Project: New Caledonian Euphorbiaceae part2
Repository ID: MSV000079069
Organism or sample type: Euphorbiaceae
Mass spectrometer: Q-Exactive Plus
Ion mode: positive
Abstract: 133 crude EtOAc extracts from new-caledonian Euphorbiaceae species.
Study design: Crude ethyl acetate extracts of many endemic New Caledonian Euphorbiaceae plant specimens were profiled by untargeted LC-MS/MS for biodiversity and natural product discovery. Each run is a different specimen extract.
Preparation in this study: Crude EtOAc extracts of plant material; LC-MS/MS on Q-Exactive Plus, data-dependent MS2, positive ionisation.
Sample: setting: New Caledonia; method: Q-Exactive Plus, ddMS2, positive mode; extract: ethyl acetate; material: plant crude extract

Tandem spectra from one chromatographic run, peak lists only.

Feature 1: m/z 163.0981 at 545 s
- ++++ (above 50% of base peak): 54.0347, 81.0454, 122.0717, 136.0872, 163.0981
- ++ (5-20%): 95.0610, 113.9641, 121.0644, 123.0809, 140.0821

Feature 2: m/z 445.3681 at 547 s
- ++++ (above 50% of base peak): 57.0706, 69.0705, 71.0861, 81.0704, 83.0861, 95.0859, 97.1016, 139.0754
- +++ (20-50%): 107.0858, 165.0911

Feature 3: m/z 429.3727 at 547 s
- ++++ (above 50% of base peak): 165.0912
- ++ (5-20%): 57.0707, 71.0862, 85.1017, 95.0860, 149.0962, 163.1118, 177.0911, 191.1068, 205.1224

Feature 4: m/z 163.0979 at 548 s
- ++++ (above 50% of base peak): 54.0346, 81.0453, 122.0715, 136.0870, 163.0981
- ++ (5-20%): 95.0608, 113.9640, 121.0644, 121.0763, 123.0791

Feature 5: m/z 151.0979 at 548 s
- ++++ (above 50% of base peak): 111.0795, 151.0977
- +++ (20-50%): 110.0716
- ++ (5-20%): 67.0297, 68.0501, 69.0454, 83.0609, 109.0765, 124.0871, 134.0714

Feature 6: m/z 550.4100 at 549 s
- ++++ (above 50% of base peak): 119.0858, 121.1014
- +++ (20-50%): 81.0704, 93.0703, 105.0702, 107.0860, 109.1016, 133.1013, 145.1013, 157.1012

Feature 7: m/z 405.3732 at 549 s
- ++++ (above 50% of base peak): 139.0755, 181.1224, 195.1381, 209.1536
- +++ (20-50%): 57.0706, 69.0705, 71.0861, 83.0860, 167.1068, 405.3726

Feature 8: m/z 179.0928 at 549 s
- ++++ (above 50% of base peak): 56.0138, 137.0821
- +++ (20-50%): 95.0608, 97.0400
- ++ (5-20%): 97.0764, 110.0716, 136.0870, 138.1024, 162.1024, 179.0936

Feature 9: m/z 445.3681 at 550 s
- ++++ (above 50% of base peak): 57.0706, 69.0705, 71.0861, 81.0704, 83.0860, 97.1016, 139.0754, 151.0754, 165.0910, 203.1064

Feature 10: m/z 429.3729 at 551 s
- ++++ (above 50% of base peak): 165.0911
- ++ (5-20%): 57.0706, 71.0862, 85.1017, 95.0859, 149.0961, 163.1118, 177.0909, 191.1066, 205.1223

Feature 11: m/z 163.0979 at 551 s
- ++++ (above 50% of base peak): 54.0346, 81.0452, 122.0714, 136.0869, 163.0979
- ++ (5-20%): 95.0608, 113.9639, 121.0637, 121.0762, 123.0805

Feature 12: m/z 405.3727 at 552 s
- ++++ (above 50% of base peak): 93.0702, 139.0752
- +++ (20-50%): 57.0705, 71.0861, 95.0858, 111.0806, 153.0908, 167.1064, 181.1219, 405.3720

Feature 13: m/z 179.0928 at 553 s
- ++++ (above 50% of base peak): 56.0138, 137.0821
- +++ (20-50%): 95.0607, 97.0400, 179.0933
- ++ (5-20%): 97.0764, 110.0717, 136.0870, 138.1023, 162.1023

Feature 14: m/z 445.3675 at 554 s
- ++++ (above 50% of base peak): 57.0706, 69.0705, 71.0862, 83.0860, 95.0860, 139.0754, 165.0910
- +++ (20-50%): 81.0704, 97.1016, 203.1067

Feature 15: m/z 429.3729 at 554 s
- ++++ (above 50% of base peak): 165.0911
- +++ (20-50%): 57.0706
- ++ (5-20%): 71.0861, 85.1017, 95.0860, 149.0962, 163.1118, 177.0910, 191.1067, 205.1224

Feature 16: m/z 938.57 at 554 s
- ++++ (above 50% of base peak): 581.2382, 582.2418
- +++ (20-50%): 160.0760, 450.2051, 541.2066, 542.2105, 583.2448
- ++ (5-20%): 509.2204, 522.2233, 570.2054

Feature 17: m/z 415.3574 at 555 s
- ++++ (above 50% of base peak): 151.0754
- +++ (20-50%): 177.0910
- ++ (5-20%): 57.0706, 71.0862, 85.1016, 149.0963, 150.0678, 163.0753, 191.1067, 205.1226

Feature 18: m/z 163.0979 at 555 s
- ++++ (above 50% of base peak): 54.0346, 81.0453, 122.0716, 136.0871, 163.0979
- ++ (5-20%): 95.0608, 113.9640, 121.0637, 121.0762, 123.0805

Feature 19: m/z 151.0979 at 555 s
- ++++ (above 50% of base peak): 110.0717, 111.0795, 151.0978
- ++ (5-20%): 67.0298, 68.0501, 69.0454, 83.0610, 109.0766, 124.0872, 134.0713

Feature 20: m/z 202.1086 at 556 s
- ++++ (above 50% of base peak): 161.0821
- ++ (5-20%): 79.0295, 93.0451, 120.0558, 162.0878, 179.0924, 202.1089
- + (below 5%): 121.0638, 134.0715, 175.0975

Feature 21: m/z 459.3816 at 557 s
- ++++ (above 50% of base peak): 165.0910, 193.0857
- +++ (20-50%): 192.0779
- ++ (5-20%): 57.0706, 69.0704, 83.0860, 136.0884, 164.0831, 194.0895, 203.1063

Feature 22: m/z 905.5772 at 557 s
- ++++ (above 50% of base peak): 567.2601, 627.2809
- +++ (20-50%): 568.2632, 595.2553, 626.2736, 628.2844
- ++ (5-20%): 89.0602, 493.2231, 507.2419, 596.2595

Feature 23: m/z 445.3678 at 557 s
- ++++ (above 50% of base peak): 57.0706, 69.0705, 71.0862, 81.0704, 83.0861, 97.1017, 137.0598, 139.0756, 165.0911
- +++ (20-50%): 95.0859

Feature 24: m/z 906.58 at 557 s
- ++++ (above 50% of base peak): 567.2603, 568.2635, 627.2806, 628.2844
- +++ (20-50%): 626.2735
- ++ (5-20%): 493.2235, 494.2292, 595.2553, 596.2591, 629.2876

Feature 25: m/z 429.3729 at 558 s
- ++++ (above 50% of base peak): 165.0910
- +++ (20-50%): 57.0706
- ++ (5-20%): 71.0861, 81.0703, 85.1017, 149.0960, 163.1116, 177.0909, 191.1066, 205.1221

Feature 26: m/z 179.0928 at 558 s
- ++++ (above 50% of base peak): 56.0138, 137.0822
- +++ (20-50%): 95.0608, 97.0400, 136.0869, 179.0934
- ++ (5-20%): 97.0764, 110.0716, 138.1024, 162.1023

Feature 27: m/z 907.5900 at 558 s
- ++++ (above 50% of base peak): 567.2599, 568.2633, 627.2793, 628.2838
- +++ (20-50%): 569.2659, 629.2869
- ++ (5-20%): 494.2275, 595.2543, 596.2581, 626.2732

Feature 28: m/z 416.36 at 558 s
- ++++ (above 50% of base peak): 151.0756
- +++ (20-50%): 150.0678, 191.1069
- ++ (5-20%): 57.0707, 71.0863, 152.0792, 177.0912, 416.3652
- + (below 5%): 149.0963, 205.1226

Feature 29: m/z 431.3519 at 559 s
- ++++ (above 50% of base peak): 167.0703
- +++ (20-50%): 57.0706, 71.0862, 151.0754
- ++ (5-20%): 69.0705, 85.1017, 165.0548, 165.0912, 193.0861, 207.1017

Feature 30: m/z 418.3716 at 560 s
- ++++ (above 50% of base peak): 151.0757, 152.0790
- +++ (20-50%): 150.0679
- ++ (5-20%): 153.0822, 191.1070, 192.1104, 418.3748
- + (below 5%): 57.0707, 177.0914, 178.0947

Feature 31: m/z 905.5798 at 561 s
- ++++ (above 50% of base peak): 567.2606, 627.2813
- +++ (20-50%): 568.2639, 595.2546, 626.2742
- ++ (5-20%): 493.2226, 494.2286, 507.2386, 596.2592, 628.2857

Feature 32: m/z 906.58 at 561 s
- ++++ (above 50% of base peak): 567.2603, 568.2637, 627.2805, 628.2843
- +++ (20-50%): 595.2552, 626.2736
- ++ (5-20%): 493.2226, 494.2289, 507.2397, 596.2584

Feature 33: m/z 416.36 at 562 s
- ++++ (above 50% of base peak): 151.0753
- +++ (20-50%): 150.0675, 191.1066
- ++ (5-20%): 152.0793, 177.0910
- + (below 5%): 57.0706, 205.1221, 416.3643

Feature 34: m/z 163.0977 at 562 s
- ++++ (above 50% of base peak): 54.0345, 81.0452, 122.0714, 136.0869, 163.0977
- ++ (5-20%): 95.0608, 113.9639, 121.0641, 121.0764, 123.0805

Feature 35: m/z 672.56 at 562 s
- ++++ (above 50% of base peak): 165.0911
- ++ (5-20%): 111.0444, 163.1117, 166.0943, 181.1223, 203.1067, 217.1222
- + (below 5%): 57.0706, 135.1167, 177.0912

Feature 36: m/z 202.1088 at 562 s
- ++++ (above 50% of base peak): 161.0822
- ++ (5-20%): 93.0441, 120.0559, 121.0641, 134.0715, 162.0878, 179.0927, 202.1098
- + (below 5%): 79.0285, 175.0978

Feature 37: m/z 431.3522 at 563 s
- ++++ (above 50% of base peak): 167.0702
- +++ (20-50%): 57.0706, 71.0861, 151.0753, 165.0910
- ++ (5-20%): 69.0705, 85.1017, 165.0547, 193.0859, 207.1015

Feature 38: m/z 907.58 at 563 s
- ++++ (above 50% of base peak): 567.2602, 568.2633, 627.2789, 628.2837
- +++ (20-50%): 569.2682, 596.2578, 629.2875
- ++ (5-20%): 535.2345, 595.2550, 626.2733

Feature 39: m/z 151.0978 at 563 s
- ++++ (above 50% of base peak): 111.0795, 151.0979
- +++ (20-50%): 110.0717
- ++ (5-20%): 68.0501, 69.0454, 83.0609, 84.0562, 109.0765, 124.0872, 134.0714

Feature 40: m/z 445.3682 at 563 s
- ++++ (above 50% of base peak): 57.0706, 137.0599
- +++ (20-50%): 69.0706, 71.0862, 83.0860, 97.1016, 139.0751, 151.0757, 165.0913, 417.3736

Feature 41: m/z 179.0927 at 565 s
- ++++ (above 50% of base peak): 56.0138, 137.0821
- +++ (20-50%): 95.0607, 97.0400, 136.0870
- ++ (5-20%): 97.0763, 110.0715, 138.1024, 162.1022, 179.0934

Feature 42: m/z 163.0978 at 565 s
- ++++ (above 50% of base peak): 54.0346, 81.0452, 122.0715, 136.0869, 163.0977
- ++ (5-20%): 95.0608, 113.9639, 121.0636, 121.0762, 123.0804

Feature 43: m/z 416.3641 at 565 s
- ++++ (above 50% of base peak): 151.0753
- +++ (20-50%): 150.0674, 191.1066
- ++ (5-20%): 152.0802, 177.0910, 416.3652
- + (below 5%): 57.0705, 71.0860, 205.1223

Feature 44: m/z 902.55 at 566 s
- ++++ (above 50% of base peak): 533.2551, 593.2753, 594.2792
- +++ (20-50%): 460.2256, 534.2585, 592.2679
- ++ (5-20%): 461.2302, 492.2543, 519.2394, 520.2429

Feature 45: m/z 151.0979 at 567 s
- ++++ (above 50% of base peak): 110.0716, 111.0795, 151.0977
- ++ (5-20%): 67.0297, 68.0501, 69.0453, 83.0608, 109.0765, 124.0871, 134.0713

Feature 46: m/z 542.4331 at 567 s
- ++++ (above 50% of base peak): 187.0753
- +++ (20-50%): 259.1325, 277.1431, 453.3726
- ++ (5-20%): 165.0910, 201.0908, 202.0992, 203.1066, 258.1252, 542.4351

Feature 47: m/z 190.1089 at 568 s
- ++++ (above 50% of base peak): 107.0607, 148.0869, 149.0820, 190.1093
- +++ (20-50%): 80.0500, 108.0561, 122.0715, 150.0902, 163.0979
- ++ (5-20%): 66.0345

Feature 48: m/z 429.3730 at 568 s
- ++++ (above 50% of base peak): 165.0910
- +++ (20-50%): 57.0706
- ++ (5-20%): 71.0861, 85.1017, 149.0961, 163.1117, 175.1116, 177.0909, 191.1065, 205.1222

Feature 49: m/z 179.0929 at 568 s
- ++++ (above 50% of base peak): 56.0138, 137.0821
- +++ (20-50%): 95.0608, 97.0400
- ++ (5-20%): 64.0871, 110.0716, 136.0870, 138.1025, 162.1023, 179.0934

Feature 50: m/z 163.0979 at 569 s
- ++++ (above 50% of base peak): 54.0346, 81.0452, 122.0714, 136.0869, 163.0979
- +++ (20-50%): 113.9638
- ++ (5-20%): 95.0608, 121.0640, 121.0761, 140.0817

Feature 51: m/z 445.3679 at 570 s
- ++++ (above 50% of base peak): 57.0706, 69.0706, 71.0862, 95.0860, 151.0754, 179.0703
- +++ (20-50%): 81.0704, 83.0860, 139.0754, 181.0860

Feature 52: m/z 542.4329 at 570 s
- ++++ (above 50% of base peak): 187.0751
- +++ (20-50%): 258.1248, 259.1324, 277.1430, 453.3729
- ++ (5-20%): 165.0907, 188.0797, 202.0989, 203.1061, 542.4333

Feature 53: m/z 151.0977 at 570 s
- ++++ (above 50% of base peak): 110.0716, 111.0794, 151.0976
- ++ (5-20%): 67.0297, 68.0501, 69.0453, 83.0609, 109.0765, 124.0870, 134.0712

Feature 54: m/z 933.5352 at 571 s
- ++++ (above 50% of base peak): 491.2499, 505.2199, 517.2237, 532.2073, 533.2602, 549.2552, 559.2343, 577.2454
- +++ (20-50%): 529.2238, 545.2178

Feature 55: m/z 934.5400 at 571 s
- ++++ (above 50% of base peak): 491.2507, 505.2208, 506.2246, 517.2233, 518.2292, 532.2069, 533.2505, 549.2546, 577.2449
- +++ (20-50%): 529.2236

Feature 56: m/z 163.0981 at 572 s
- ++++ (above 50% of base peak): 54.0346, 81.0452, 122.0715, 136.0870, 163.0977
- +++ (20-50%): 113.9639
- ++ (5-20%): 95.0608, 107.0858, 121.0638, 135.1169

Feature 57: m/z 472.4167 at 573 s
- ++++ (above 50% of base peak): 165.0910, 194.1175, 206.1175
- +++ (20-50%): 164.1069
- ++ (5-20%): 57.0706, 69.0705, 71.0862, 83.0860, 149.0958, 152.1070

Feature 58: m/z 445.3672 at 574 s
- ++++ (above 50% of base peak): 57.0705, 69.0704, 71.0860, 83.0859, 95.0858, 97.1014, 137.0594, 139.0751, 151.0751
- +++ (20-50%): 81.0703

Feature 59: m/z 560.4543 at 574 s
- ++++ (above 50% of base peak): 63.9219, 85.0764
- +++ (20-50%): 63.9182, 430.3788
- ++ (5-20%): 164.0830, 165.0910, 205.9370, 295.0953
- + (below 5%): 58.0661

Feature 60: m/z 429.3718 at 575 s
- ++++ (above 50% of base peak): 165.0907
- +++ (20-50%): 57.0705
- ++ (5-20%): 71.0860, 85.1016, 95.0857, 149.0958, 163.1114, 177.0906, 191.1061, 205.1219
